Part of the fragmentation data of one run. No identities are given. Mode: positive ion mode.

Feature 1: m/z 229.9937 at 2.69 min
84.903; 749 | 109.105; 749 | 115.992; 965 | 120.967; 817 | 171.077; 851
173.045; 681 | 184.121; 874 | 191.022; 840 | 196.132; 999 | 197.119; 704
206.965; 670 | 211.030; 704 | 213.056; 942 | 213.115; 817 | 219.053; 760
221.035; 897 | 222.034; 851 | 224.924; 806

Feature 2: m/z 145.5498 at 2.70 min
83.086; 81 | 99.973; 45 | 103.957; 145 | 104.012; 66 | 105.040; 65
109.051; 68 | 109.097; 62 | 112.965; 53 | 121.912; 130 | 121.966; 999
122.014; 138 | 123.965; 286 | 127.040; 65 | 128.067; 53 | 130.035; 50
130.054; 62 | 131.966; 240 | 138.967; 67

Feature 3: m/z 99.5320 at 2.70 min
97.010; 999 | 97.959; 169 | 97.986; 718

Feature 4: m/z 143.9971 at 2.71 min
84.963; 187 | 97.995; 114 | 98.973; 119 | 102.015; 94 | 102.964; 119
103.939; 119 | 103.955; 103 | 104.009; 155 | 116.002; 98 | 116.989; 41
121.966; 999 | 122.007; 137 | 125.993; 107 | 137.951; 112 | 141.072; 130

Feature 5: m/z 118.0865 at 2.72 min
85.948; 38 | 118.088; 999

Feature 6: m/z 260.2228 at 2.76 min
90.066; 63 | 95.092; 48 | 107.084; 55 | 114.083; 58 | 127.073; 53
145.065; 55 | 151.102; 49 | 163.090; 57 | 163.144; 67 | 207.107; 58
224.130; 68 | 225.094; 49 | 225.143; 97 | 233.064; 70 | 242.140; 81
243.118; 72 | 243.160; 53 | 260.219; 999

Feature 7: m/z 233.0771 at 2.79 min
95.087; 60 | 139.078; 56 | 157.085; 62 | 163.072; 80 | 174.095; 28
175.080; 33 | 179.107; 42 | 181.082; 42 | 184.076; 44 | 199.138; 61
203.142; 52 | 209.073; 42 | 215.132; 70 | 216.090; 43 | 217.070; 45
217.100; 82 | 231.118; 73 | 233.079; 999

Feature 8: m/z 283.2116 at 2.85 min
83.086; 205 | 87.870; 244 | 89.063; 208 | 102.052; 201 | 111.107; 419
112.080; 214 | 123.042; 264 | 125.022; 231 | 193.150; 254 | 225.155; 198
246.094; 211 | 259.993; 195 | 260.089; 247 | 265.188; 389 | 267.136; 340
267.199; 251 | 271.122; 224 | 283.215; 999

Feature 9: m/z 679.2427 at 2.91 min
107.052; 47 | 167.069; 91 | 181.029; 53 | 181.051; 154 | 199.059; 38
206.808; 46 | 314.165; 40 | 333.134; 44 | 337.097; 474 | 338.097; 95
340.130; 39 | 343.103; 83 | 344.229; 42 | 365.046; 40 | 365.133; 999
366.135; 171 | 367.134; 48 | 597.893; 42

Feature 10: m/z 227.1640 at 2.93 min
105.034; 172 | 107.084; 66 | 109.105; 62 | 110.106; 65 | 121.097; 84
123.074; 76 | 127.072; 112 | 127.111; 356 | 130.115; 62 | 149.058; 368
151.108; 66 | 169.082; 67 | 191.140; 179 | 208.137; 108 | 209.152; 999
210.153; 115 | 211.099; 293 | 227.167; 679

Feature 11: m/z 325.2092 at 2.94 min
149.095; 92 | 181.051; 90 | 209.156; 59 | 213.188; 63 | 226.156; 67
254.188; 58 | 255.110; 57 | 265.144; 58 | 266.115; 68 | 272.142; 72
284.311; 85 | 289.128; 72 | 289.197; 110 | 306.205; 137 | 307.157; 58
307.207; 129 | 323.197; 64 | 325.214; 999

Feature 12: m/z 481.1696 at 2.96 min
160.995; 122 | 181.011; 159 | 181.050; 999 | 182.052; 89 | 199.059; 390
208.137; 95 | 230.151; 110 | 244.126; 86 | 253.109; 118 | 261.110; 113
270.086; 96 | 324.221; 124 | 325.090; 161 | 343.114; 112 | 344.105; 95
409.125; 90 | 479.266; 87 | 479.298; 118

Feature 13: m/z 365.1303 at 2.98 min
122.087; 304 | 160.066; 289 | 167.064; 313 | 178.084; 519 | 179.107; 367
190.061; 343 | 206.119; 274 | 221.115; 558 | 239.093; 372 | 242.114; 534
242.143; 886 | 294.212; 333 | 295.135; 357 | 319.105; 343 | 327.212; 357
330.077; 402 | 348.217; 377 | 363.227; 999

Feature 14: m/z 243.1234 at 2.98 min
93.081; 399 | 100.042; 558 | 105.057; 358 | 111.050; 464 | 113.097; 394
114.027; 358 | 119.083; 376 | 123.083; 399 | 133.101; 376 | 161.094; 722
171.093; 399 | 179.111; 429 | 196.902; 364 | 197.110; 335 | 209.053; 358
225.105; 999 | 226.108; 435 | 227.126; 705

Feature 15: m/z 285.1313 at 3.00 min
105.036; 727 | 121.079; 524 | 127.113; 495 | 139.078; 660 | 159.094; 485
168.067; 660 | 171.118; 485 | 177.097; 543 | 184.110; 572 | 191.178; 514
211.204; 602 | 219.153; 466 | 247.232; 475 | 257.160; 514 | 265.179; 563
266.162; 660 | 271.027; 514 | 283.130; 999

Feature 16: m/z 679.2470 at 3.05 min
103.065; 41 | 149.079; 53 | 163.074; 86 | 176.104; 50 | 230.141; 48
249.159; 46 | 281.134; 45 | 307.171; 44 | 315.140; 39 | 337.105; 374
338.107; 144 | 365.039; 64 | 365.133; 999 | 366.140; 129 | 367.135; 62
387.197; 46 | 390.084; 39 | 394.153; 70

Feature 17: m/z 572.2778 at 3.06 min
149.063; 386 | 161.109; 157 | 232.940; 216 | 255.135; 366 | 261.111; 237
264.100; 196 | 278.091; 173 | 331.126; 255 | 332.145; 165 | 337.111; 999
338.102; 330 | 355.151; 165 | 358.164; 173 | 365.141; 798 | 399.085; 178
423.202; 278 | 459.234; 198 | 536.164; 185

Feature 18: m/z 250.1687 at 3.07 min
93.070; 351 | 95.053; 298 | 99.054; 413 | 105.030; 431 | 105.072; 386
121.045; 262 | 151.153; 284 | 169.120; 244 | 173.086; 351 | 179.104; 289
197.114; 382 | 203.094; 320 | 215.127; 999 | 216.137; 293 | 221.074; 258
222.152; 249 | 233.136; 386 | 234.141; 271

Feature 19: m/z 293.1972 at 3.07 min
101.096; 818 | 105.039; 590 | 105.067; 485 | 119.108; 523 | 125.094; 514
145.029; 647 | 149.021; 562 | 161.096; 485 | 166.061; 609 | 221.073; 704
221.113; 999 | 223.086; 533 | 231.004; 590 | 231.079; 771 | 236.165; 647
258.171; 571 | 259.108; 837 | 277.181; 562

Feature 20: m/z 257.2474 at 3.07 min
83.089; 278 | 123.075; 247 | 125.095; 217 | 125.136; 186 | 139.108; 196
163.049; 176 | 163.074; 999 | 168.148; 186 | 171.102; 335 | 172.099; 210
187.079; 284 | 213.073; 217 | 213.105; 291 | 215.065; 180 | 239.128; 203
241.087; 261 | 241.113; 352 | 257.250; 369

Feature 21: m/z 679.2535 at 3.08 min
89.063; 45 | 117.073; 42 | 159.089; 61 | 177.110; 108 | 221.090; 55
221.140; 58 | 229.191; 45 | 247.144; 44 | 265.115; 66 | 265.167; 58
337.071; 116 | 337.104; 359 | 338.103; 95 | 339.106; 52 | 365.136; 999
366.142; 224 | 367.191; 55 | 423.121; 41

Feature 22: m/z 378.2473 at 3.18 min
102.087; 242 | 114.129; 183 | 128.063; 226 | 166.087; 156 | 171.101; 159
185.043; 275 | 188.126; 291 | 189.113; 442 | 212.158; 186 | 232.149; 224
260.137; 159 | 272.154; 221 | 310.973; 205 | 327.142; 199 | 361.206; 242
376.151; 159 | 376.260; 191 | 378.248; 999

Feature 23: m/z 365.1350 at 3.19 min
94.066; 59 | 95.086; 55 | 99.085; 113 | 144.074; 67 | 174.061; 63
185.138; 54 | 227.187; 64 | 243.099; 63 | 247.148; 70 | 284.159; 54
291.204; 53 | 293.138; 55 | 310.224; 76 | 317.191; 61 | 349.257; 55
363.192; 100 | 363.246; 99 | 365.136; 999

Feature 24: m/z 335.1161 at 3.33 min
99.050; 311 | 115.039; 354 | 137.097; 296 | 149.059; 999 | 150.065; 870
168.138; 306 | 176.068; 296 | 222.087; 435 | 228.144; 363 | 237.163; 263
239.106; 311 | 247.096; 406 | 273.220; 339 | 284.018; 378 | 295.033; 306
318.133; 296 | 333.103; 306 | 333.229; 306

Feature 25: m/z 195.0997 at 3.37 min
95.091; 123 | 131.092; 136 | 133.060; 89 | 133.103; 141 | 135.048; 141
172.961; 77 | 177.103; 64 | 177.125; 139 | 195.098; 999

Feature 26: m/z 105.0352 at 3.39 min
104.974; 59 | 105.002; 89 | 105.017; 231 | 105.035; 999 | 105.066; 183

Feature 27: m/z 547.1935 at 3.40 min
135.116; 21 | 182.066; 20 | 233.079; 112 | 234.086; 26 | 247.092; 21
284.115; 33 | 335.159; 23 | 336.992; 24 | 337.034; 34 | 337.106; 999
338.105; 133 | 339.122; 27 | 342.176; 22 | 385.179; 25 | 473.194; 21
545.291; 38

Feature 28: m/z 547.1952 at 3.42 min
151.039; 22 | 181.060; 23 | 233.080; 244 | 234.081; 27 | 238.110; 22
301.135; 24 | 335.179; 28 | 337.021; 24 | 337.104; 999 | 337.183; 36
338.113; 218 | 339.074; 52 | 339.108; 45 | 347.103; 21 | 365.650; 25
455.202; 25 | 471.167; 31

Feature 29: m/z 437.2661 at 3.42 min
129.072; 316 | 147.124; 333 | 164.066; 418 | 177.120; 322 | 211.100; 491
211.125; 485 | 227.179; 322 | 245.141; 344 | 265.099; 333 | 268.097; 322
290.218; 999 | 296.196; 350 | 308.220; 372 | 401.221; 339 | 418.270; 344
419.234; 339 | 420.207; 356 | 435.215; 796

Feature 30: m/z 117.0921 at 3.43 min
83.054; 83 | 87.044; 38 | 89.061; 150 | 101.058; 58 | 107.078; 57
117.092; 999

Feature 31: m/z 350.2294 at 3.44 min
98.061; 267 | 149.122; 197 | 181.087; 191 | 229.070; 194 | 235.086; 385
263.083; 197 | 280.165; 200 | 293.140; 216 | 306.212; 229 | 307.116; 216
309.212; 232 | 320.090; 197 | 331.153; 220 | 331.235; 220 | 333.298; 347
348.207; 744 | 348.268; 452 | 350.225; 999

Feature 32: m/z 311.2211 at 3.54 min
102.063; 115 | 121.110; 144 | 123.076; 141 | 139.112; 119 | 155.101; 299
167.113; 168 | 168.135; 127 | 173.087; 209 | 173.115; 149 | 193.122; 124
195.132; 117 | 211.137; 142 | 226.186; 249 | 275.206; 410 | 293.213; 999
296.222; 192 | 309.148; 131 | 309.188; 136

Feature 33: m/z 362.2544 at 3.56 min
105.035; 291 | 144.134; 173 | 153.090; 120 | 155.109; 123 | 163.074; 999
164.056; 206 | 164.078; 213 | 171.107; 118 | 184.134; 488 | 202.141; 507
248.170; 162 | 272.179; 116 | 293.210; 132 | 328.184; 118 | 344.193; 148
344.225; 178 | 360.238; 135 | 362.249; 733

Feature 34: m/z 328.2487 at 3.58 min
93.071; 401 | 142.121; 546 | 163.150; 860 | 169.114; 517 | 200.167; 412
201.164; 773 | 210.151; 436 | 212.136; 418 | 214.135; 529 | 292.202; 459
294.220; 610 | 294.245; 430 | 303.158; 442 | 309.207; 796 | 310.247; 999
311.174; 471 | 311.213; 773 | 326.240; 790

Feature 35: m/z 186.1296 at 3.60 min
85.028; 147 | 97.987; 134 | 99.062; 175 | 121.104; 149 | 127.096; 230
133.104; 238 | 135.083; 134 | 139.114; 129 | 141.054; 202 | 145.088; 137
145.106; 164 | 149.096; 187 | 150.104; 134 | 162.929; 187 | 163.116; 999
167.098; 137 | 181.128; 260 | 186.131; 984

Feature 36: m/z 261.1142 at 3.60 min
107.083; 152 | 145.091; 137 | 151.115; 129 | 163.123; 84 | 186.094; 142
189.115; 176 | 200.180; 174 | 215.093; 258 | 215.133; 376 | 216.106; 137
221.095; 137 | 227.991; 126 | 230.184; 82 | 241.032; 158 | 242.219; 152
243.113; 189 | 243.152; 150 | 261.111; 999

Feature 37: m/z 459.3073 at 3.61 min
84.048; 262 | 114.097; 223 | 148.058; 249 | 165.108; 236 | 168.142; 210
172.051; 210 | 184.135; 324 | 211.078; 357 | 233.078; 396 | 249.092; 242
276.142; 223 | 373.136; 216 | 425.267; 321 | 441.299; 318 | 444.103; 236
457.204; 282 | 457.287; 308 | 459.310; 999

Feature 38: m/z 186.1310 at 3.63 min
99.049; 91 | 120.048; 153 | 127.095; 95 | 145.093; 153 | 146.101; 91
149.101; 138 | 154.082; 132 | 154.134; 47 | 163.074; 58 | 163.115; 999
165.118; 130 | 169.107; 83 | 169.125; 126 | 181.062; 101 | 181.132; 192
181.951; 56 | 182.132; 80 | 186.132; 301

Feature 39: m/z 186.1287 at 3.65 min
89.030; 67 | 107.089; 94 | 121.104; 128 | 127.096; 76 | 145.107; 119
150.092; 137 | 163.019; 119 | 163.118; 999 | 163.162; 32 | 164.103; 89
164.119; 156 | 167.143; 83 | 168.077; 89 | 168.110; 119 | 169.118; 135
181.137; 174 | 186.131; 507

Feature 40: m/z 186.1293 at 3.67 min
105.998; 111 | 108.044; 98 | 122.109; 148 | 145.093; 114 | 150.045; 215
150.088; 37 | 158.121; 138 | 163.078; 167 | 163.114; 999 | 164.118; 289
168.103; 29 | 169.110; 87 | 181.118; 387 | 182.131; 135

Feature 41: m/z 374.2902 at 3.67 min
141.114; 55 | 149.058; 83 | 150.068; 52 | 159.061; 74 | 160.117; 52
166.087; 58 | 171.085; 52 | 201.072; 51 | 209.159; 75 | 245.137; 54
310.149; 54 | 320.229; 56 | 329.223; 52 | 339.220; 80 | 355.178; 51
356.250; 59 | 372.222; 110 | 374.288; 999

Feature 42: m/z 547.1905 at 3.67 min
100.041; 38 | 233.069; 155 | 249.111; 55 | 286.107; 38 | 317.291; 50
319.117; 39 | 321.148; 60 | 335.143; 37 | 337.105; 999 | 338.104; 200
340.122; 38 | 357.154; 42 | 387.277; 42 | 409.187; 37 | 530.266; 37
544.279; 39 | 544.340; 49 | 545.303; 43

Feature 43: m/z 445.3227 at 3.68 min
112.042; 151 | 130.051; 204 | 133.092; 190 | 148.063; 447 | 149.061; 149
177.114; 486 | 180.168; 151 | 189.113; 196 | 215.136; 163 | 233.080; 999
234.047; 202 | 234.077; 335 | 298.166; 163 | 367.213; 151 | 397.201; 210
427.327; 198 | 430.333; 245 | 445.319; 682

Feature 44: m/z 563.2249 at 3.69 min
182.069; 44 | 198.172; 48 | 247.088; 42 | 249.108; 230 | 249.138; 45
251.131; 45 | 336.071; 44 | 337.104; 999 | 338.044; 41 | 338.096; 114
338.116; 128 | 339.111; 54 | 339.178; 46 | 545.269; 41 | 548.310; 44
560.292; 42 | 560.312; 44 | 560.361; 65

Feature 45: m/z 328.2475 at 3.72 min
137.093; 401 | 139.109; 490 | 153.076; 682 | 178.120; 437 | 182.110; 610
193.088; 395 | 200.169; 484 | 214.150; 515 | 270.183; 484 | 283.123; 413
291.154; 796 | 293.205; 999 | 294.243; 855 | 299.066; 407 | 309.207; 526
310.206; 598 | 310.239; 496 | 326.226; 395

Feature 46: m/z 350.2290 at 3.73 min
88.039; 486 | 109.056; 504 | 150.129; 646 | 167.142; 504 | 189.121; 522
192.145; 655 | 193.128; 548 | 204.025; 460 | 219.143; 495 | 233.073; 999
234.138; 513 | 276.205; 716 | 287.163; 646 | 293.217; 584 | 331.267; 477
334.232; 610 | 334.294; 469 | 348.137; 469

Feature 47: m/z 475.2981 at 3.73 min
133.083; 186 | 148.057; 99 | 169.121; 96 | 175.101; 116 | 177.114; 203
196.130; 120 | 242.130; 79 | 267.118; 82 | 270.166; 92 | 297.170; 143
343.146; 110 | 343.188; 442 | 344.190; 134 | 439.250; 126 | 440.270; 105
442.322; 83 | 473.235; 86 | 475.301; 999

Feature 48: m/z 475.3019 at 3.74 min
135.079; 74 | 148.064; 83 | 160.129; 73 | 165.126; 71 | 177.112; 136
205.078; 88 | 267.123; 84 | 271.114; 99 | 297.171; 86 | 303.100; 103
308.222; 71 | 343.157; 163 | 343.184; 222 | 344.191; 88 | 472.328; 217
473.246; 84 | 473.325; 213 | 475.298; 999

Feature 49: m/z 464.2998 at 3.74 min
177.096; 54 | 184.136; 54 | 195.063; 52 | 196.134; 54 | 241.130; 58
254.112; 55 | 266.161; 51 | 272.203; 58 | 291.139; 57 | 305.222; 56
346.238; 54 | 388.183; 58 | 428.253; 59 | 446.286; 114 | 447.230; 56
447.285; 58 | 462.295; 98 | 464.299; 999

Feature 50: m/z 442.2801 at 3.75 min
119.082; 140 | 126.044; 156 | 158.093; 140 | 209.121; 138 | 230.132; 169
233.081; 999 | 234.070; 250 | 238.100; 145 | 244.118; 140 | 256.165; 136
268.195; 176 | 302.157; 158 | 342.197; 202 | 352.169; 182 | 388.207; 156
424.265; 292 | 440.297; 200 | 442.281; 582

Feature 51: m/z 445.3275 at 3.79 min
87.038; 66 | 130.057; 175 | 148.065; 281 | 198.153; 67 | 227.127; 76
233.077; 366 | 234.084; 77 | 263.139; 84 | 263.247; 73 | 298.275; 71
299.264; 85 | 329.017; 95 | 410.284; 92 | 427.319; 151 | 428.315; 95
429.211; 70 | 443.317; 80 | 445.328; 999

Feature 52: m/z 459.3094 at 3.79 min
113.064; 132 | 114.095; 134 | 170.077; 136 | 173.168; 134 | 186.116; 164
200.122; 141 | 211.113; 136 | 233.078; 326 | 256.156; 177 | 424.211; 179
424.269; 999 | 425.279; 339 | 426.263; 143 | 443.220; 141 | 456.330; 147
457.280; 177 | 457.323; 213 | 459.312; 611

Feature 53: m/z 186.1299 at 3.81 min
81.069; 90 | 117.058; 102 | 120.050; 72 | 121.098; 68 | 124.838; 86
127.094; 104 | 134.105; 75 | 141.054; 90 | 145.108; 69 | 161.973; 74
163.112; 999 | 164.064; 74 | 165.111; 87 | 168.104; 127 | 170.055; 77
181.115; 205 | 182.134; 101 | 186.132; 592

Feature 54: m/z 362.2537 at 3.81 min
81.073; 120 | 100.020; 98 | 100.042; 130 | 101.084; 98 | 105.035; 333
132.096; 175 | 163.047; 135 | 163.075; 999 | 164.078; 212 | 173.098; 94
189.114; 108 | 190.120; 95 | 244.145; 261 | 246.145; 163 | 286.180; 95
292.228; 98 | 346.197; 100 | 360.244; 300

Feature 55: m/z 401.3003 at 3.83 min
81.036; 73 | 99.042; 75 | 153.128; 134 | 175.091; 111 | 181.142; 77
184.083; 73 | 219.196; 73 | 237.229; 141 | 286.208; 107 | 306.188; 74
335.192; 86 | 338.245; 83 | 341.099; 99 | 384.246; 80 | 385.314; 75
399.257; 114 | 399.290; 164 | 401.300; 999

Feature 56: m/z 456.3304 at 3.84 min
95.087; 896 | 131.095; 558 | 148.054; 517 | 180.140; 806 | 184.058; 537
200.154; 593 | 232.151; 544 | 249.181; 661 | 267.166; 765 | 267.197; 999
270.206; 682 | 278.178; 524 | 284.216; 758 | 285.139; 641 | 303.165; 972
395.196; 627 | 409.286; 606 | 440.278; 613

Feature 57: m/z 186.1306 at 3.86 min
103.044; 81 | 107.071; 60 | 121.067; 37 | 135.085; 65 | 145.109; 58
146.101; 38 | 161.096; 72 | 163.079; 57 | 163.115; 999 | 164.115; 70
181.130; 194 | 182.097; 53 | 186.129; 559

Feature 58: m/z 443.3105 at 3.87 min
128.143; 148 | 168.139; 146 | 233.040; 148 | 233.076; 999 | 234.086; 103
241.068; 81 | 256.189; 76 | 297.247; 82 | 298.272; 128 | 315.183; 362
423.306; 83 | 425.264; 136 | 426.309; 101 | 427.261; 86 | 427.309; 91
441.230; 138 | 441.290; 159 | 443.311; 969

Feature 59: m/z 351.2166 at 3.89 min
109.101; 409 | 131.083; 450 | 141.092; 999 | 170.083; 704 | 210.110; 426
275.167; 500 | 277.086; 458 | 288.185; 851 | 291.138; 753 | 293.209; 475
315.196; 704 | 331.178; 500 | 332.064; 458 | 333.125; 581 | 333.190; 532
333.231; 434 | 334.196; 819 | 349.192; 934

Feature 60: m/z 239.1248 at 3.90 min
85.103; 43 | 91.054; 38 | 95.031; 18 | 95.055; 45 | 107.089; 14
115.043; 44 | 117.091; 43 | 124.110; 19 | 163.075; 92 | 177.109; 21
177.167; 32 | 178.995; 51 | 183.109; 23 | 221.076; 38 | 237.078; 22
239.124; 999

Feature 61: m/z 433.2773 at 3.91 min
99.005; 153 | 167.068; 194 | 168.116; 157 | 199.131; 278 | 217.120; 423
217.145; 999 | 218.112; 192 | 227.071; 176 | 227.135; 166 | 296.221; 229
300.162; 176 | 321.196; 150 | 385.226; 153 | 397.205; 169 | 414.259; 160
418.260; 213 | 431.229; 169 | 433.271; 437

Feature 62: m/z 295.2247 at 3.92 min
107.089; 315 | 125.065; 330 | 165.100; 305 | 169.055; 305 | 180.110; 330
181.160; 330 | 183.061; 340 | 185.051; 290 | 189.103; 375 | 209.089; 290
209.121; 340 | 221.109; 575 | 277.206; 999 | 278.248; 560 | 279.189; 360
284.019; 365 | 291.105; 370 | 293.207; 330

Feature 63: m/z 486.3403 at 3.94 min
178.123; 118 | 184.130; 115 | 229.119; 115 | 249.149; 103 | 256.191; 128
284.222; 142 | 325.176; 115 | 355.228; 118 | 447.331; 198 | 452.173; 103
453.219; 156 | 465.329; 122 | 466.313; 125 | 468.316; 143 | 483.348; 204
484.205; 107 | 484.327; 389 | 486.343; 999

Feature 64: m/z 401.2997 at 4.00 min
102.054; 104 | 130.047; 96 | 148.065; 114 | 163.082; 81 | 175.114; 63
194.116; 60 | 214.130; 70 | 216.195; 60 | 226.148; 54 | 237.229; 63
244.186; 55 | 349.197; 55 | 367.228; 57 | 384.281; 78 | 384.333; 59
385.319; 78 | 399.192; 75 | 401.299; 999

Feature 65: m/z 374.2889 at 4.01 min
139.103; 118 | 149.063; 226 | 169.130; 115 | 190.113; 111 | 201.132; 191
212.130; 111 | 216.139; 103 | 221.130; 116 | 227.203; 105 | 239.160; 229
240.169; 175 | 256.125; 108 | 261.105; 194 | 293.197; 105 | 319.195; 113
336.189; 105 | 372.284; 153 | 374.291; 999

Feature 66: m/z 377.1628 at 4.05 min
105.035; 194 | 139.078; 66 | 160.979; 72 | 197.015; 243 | 209.067; 64
215.024; 77 | 236.138; 67 | 249.100; 166 | 258.098; 999 | 277.086; 84
295.085; 246 | 296.087; 97 | 313.076; 139 | 313.100; 76 | 315.105; 61
319.057; 63 | 359.219; 61 | 375.230; 63

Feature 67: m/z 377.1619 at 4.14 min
95.086; 147 | 105.032; 138 | 106.038; 125 | 107.088; 119 | 149.054; 210
159.099; 118 | 160.992; 357 | 171.034; 112 | 178.999; 163 | 179.157; 143
215.027; 179 | 223.129; 116 | 258.104; 999 | 295.034; 197 | 295.087; 337
313.086; 208 | 323.177; 221 | 375.212; 214

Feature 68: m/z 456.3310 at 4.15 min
172.136; 128 | 173.140; 53 | 238.197; 44 | 261.088; 44 | 266.208; 63
267.193; 119 | 282.246; 58 | 284.220; 79 | 302.160; 50 | 312.227; 52
326.240; 112 | 327.234; 57 | 328.212; 239 | 369.202; 45 | 438.317; 56
439.238; 52 | 454.301; 87 | 456.333; 999

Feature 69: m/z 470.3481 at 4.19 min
233.076; 251 | 259.027; 72 | 259.090; 142 | 261.109; 999 | 262.108; 123
264.196; 72 | 277.213; 105 | 282.242; 82 | 284.227; 199 | 295.228; 212
296.214; 72 | 342.226; 80 | 450.293; 63 | 450.328; 76 | 454.318; 73
468.327; 112 | 468.346; 104 | 470.345; 889

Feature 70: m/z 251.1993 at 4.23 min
97.099; 189 | 107.051; 292 | 109.101; 165 | 111.079; 158 | 123.118; 233
133.106; 227 | 149.041; 247 | 149.062; 529 | 149.102; 347 | 159.117; 199
165.130; 185 | 169.077; 168 | 169.119; 182 | 177.160; 185 | 233.159; 306
233.196; 429 | 235.129; 172 | 251.197; 999

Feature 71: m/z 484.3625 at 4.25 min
172.134; 203 | 210.154; 31 | 261.081; 32 | 261.108; 47 | 266.203; 32
270.201; 82 | 277.209; 37 | 282.230; 57 | 284.225; 128 | 295.226; 151
356.246; 46 | 466.316; 40 | 466.349; 66 | 468.338; 46 | 468.376; 32
481.348; 32 | 482.339; 145 | 484.363; 999

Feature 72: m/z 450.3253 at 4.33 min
165.112; 164 | 227.121; 412 | 228.131; 104 | 245.129; 348 | 264.184; 388
307.209; 125 | 311.215; 111 | 377.224; 103 | 397.218; 177 | 405.084; 104
415.227; 830 | 416.237; 219 | 430.333; 102 | 433.238; 135 | 433.318; 106
448.238; 126 | 448.264; 114 | 450.329; 999

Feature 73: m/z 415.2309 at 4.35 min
125.098; 341 | 130.122; 170 | 148.059; 263 | 172.101; 109 | 175.111; 146
211.194; 111 | 227.126; 276 | 230.189; 134 | 231.221; 137 | 235.129; 250
259.087; 139 | 260.151; 120 | 278.245; 174 | 302.214; 139 | 356.094; 117
397.208; 222 | 413.303; 157 | 415.230; 999

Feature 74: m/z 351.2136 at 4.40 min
93.075; 36 | 97.071; 35 | 119.077; 34 | 179.098; 35 | 181.128; 57
193.115; 53 | 194.105; 41 | 211.090; 48 | 221.092; 34 | 319.226; 37
331.189; 41 | 333.196; 36 | 333.222; 54 | 334.176; 47 | 335.306; 41
349.195; 192 | 349.281; 55 | 351.212; 999

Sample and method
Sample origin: Homo sapiens
Mass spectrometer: maXis
Method: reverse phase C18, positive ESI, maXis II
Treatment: decomposition of donor body outdoors
Material: skin swab
Clinical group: deceased
Extract: 80% methanol
Project: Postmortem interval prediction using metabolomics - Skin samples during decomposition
